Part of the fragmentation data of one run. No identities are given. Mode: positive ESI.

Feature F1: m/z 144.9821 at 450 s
strong (>30%): 121.9661
medium (5-30%): 144.9821 103.9555 100.1121

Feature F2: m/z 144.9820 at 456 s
strong (>30%): 121.9662 100.1121
medium (5-30%): 144.9821 103.9556

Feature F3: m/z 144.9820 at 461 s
strong (>30%): 121.9662
medium (5-30%): 144.9821 103.9556 100.1121

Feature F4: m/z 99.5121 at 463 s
strong (>30%): 83.0856
medium (5-30%): 82.0657

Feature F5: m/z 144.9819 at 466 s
strong (>30%): 121.9661
medium (5-30%): 144.9821 103.9555 100.1121

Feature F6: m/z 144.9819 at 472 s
strong (>30%): 121.9661
medium (5-30%): 144.9821 103.9555 100.1120

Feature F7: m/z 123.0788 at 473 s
strong (>30%): 82.0526
medium (5-30%): 123.0798
weak (<5%): 94.0772

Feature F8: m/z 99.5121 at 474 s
strong (>30%): 83.0856 82.0651

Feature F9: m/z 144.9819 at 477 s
strong (>30%): 121.9661
medium (5-30%): 144.9821 103.9555 100.1121

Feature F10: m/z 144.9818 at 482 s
strong (>30%): 121.9661
medium (5-30%): 144.9820 103.9555 100.1120

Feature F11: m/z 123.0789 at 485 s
strong (>30%): 82.0527
medium (5-30%): 123.0800
weak (<5%): 118.0777

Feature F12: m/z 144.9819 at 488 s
strong (>30%): 121.9661
medium (5-30%): 144.9820 103.9554 100.1120

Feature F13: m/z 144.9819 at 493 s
strong (>30%): 121.9661
medium (5-30%): 144.9822 103.9554 100.1120

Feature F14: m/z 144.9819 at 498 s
strong (>30%): 121.9661
medium (5-30%): 144.9821 103.9555 100.1121

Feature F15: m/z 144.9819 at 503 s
strong (>30%): 121.9661
medium (5-30%): 144.9821 103.9555 100.1120

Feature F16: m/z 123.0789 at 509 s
strong (>30%): 82.0527
medium (5-30%): 123.0797
weak (<5%): 98.0735 89.0498

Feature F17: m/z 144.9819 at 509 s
strong (>30%): 121.9662
medium (5-30%): 144.9822 103.9556 100.1121

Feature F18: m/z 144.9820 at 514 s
strong (>30%): 121.9661
medium (5-30%): 144.9822 103.9555 100.1121

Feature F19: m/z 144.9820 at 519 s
strong (>30%): 121.9662
medium (5-30%): 144.9822 103.9556 100.1121

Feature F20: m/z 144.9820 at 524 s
strong (>30%): 121.9662
medium (5-30%): 144.9821 103.9556 100.1121

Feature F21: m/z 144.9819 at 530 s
strong (>30%): 121.9660
medium (5-30%): 144.9820 103.9555 100.1120

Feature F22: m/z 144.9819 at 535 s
strong (>30%): 121.9661
medium (5-30%): 144.9820 103.9555 100.1121

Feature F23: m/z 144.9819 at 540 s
strong (>30%): 121.9661
medium (5-30%): 144.9821 103.9555 100.1120
weak (<5%): 80.9397

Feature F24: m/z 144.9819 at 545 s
strong (>30%): 121.9661
medium (5-30%): 144.9821 103.9556 100.1120

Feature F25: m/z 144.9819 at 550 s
strong (>30%): 121.9661
medium (5-30%): 144.9823 103.9556 100.1120

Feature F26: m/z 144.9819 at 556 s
strong (>30%): 121.9661
medium (5-30%): 144.9822 103.9555 100.1120

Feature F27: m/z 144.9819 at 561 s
strong (>30%): 121.9661
medium (5-30%): 144.9821 103.9555 100.1120

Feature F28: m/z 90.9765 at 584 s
strong (>30%): 88.0044
medium (5-30%): 90.9766 89.0020 84.9457
weak (<5%): 79.8728

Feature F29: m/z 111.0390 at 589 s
strong (>30%): 97.0095 88.0042 87.0041
medium (5-30%): 79.0181
weak (<5%): 106.0149 100.0113 99.0132 98.9612 96.0093 94.0288 90.9478 83.0606 78.9985 77.9990

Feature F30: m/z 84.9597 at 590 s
strong (>30%): 84.9598
medium (5-30%): 85.0762 85.0398
weak (<5%): 85.0842 84.9112

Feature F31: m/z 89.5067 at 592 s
strong (>30%): 87.0041
medium (5-30%): 77.9989

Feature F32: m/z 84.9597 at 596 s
strong (>30%): 84.9598
weak (<5%): 81.9422

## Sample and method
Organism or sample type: Homo sapiens
Mass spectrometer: Q Exactive
Clinical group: no disease reported
Material: tooth powder
Method: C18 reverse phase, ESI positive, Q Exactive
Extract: methanol-water (1:1)
Title: phase2 1000 teeth
MassIVE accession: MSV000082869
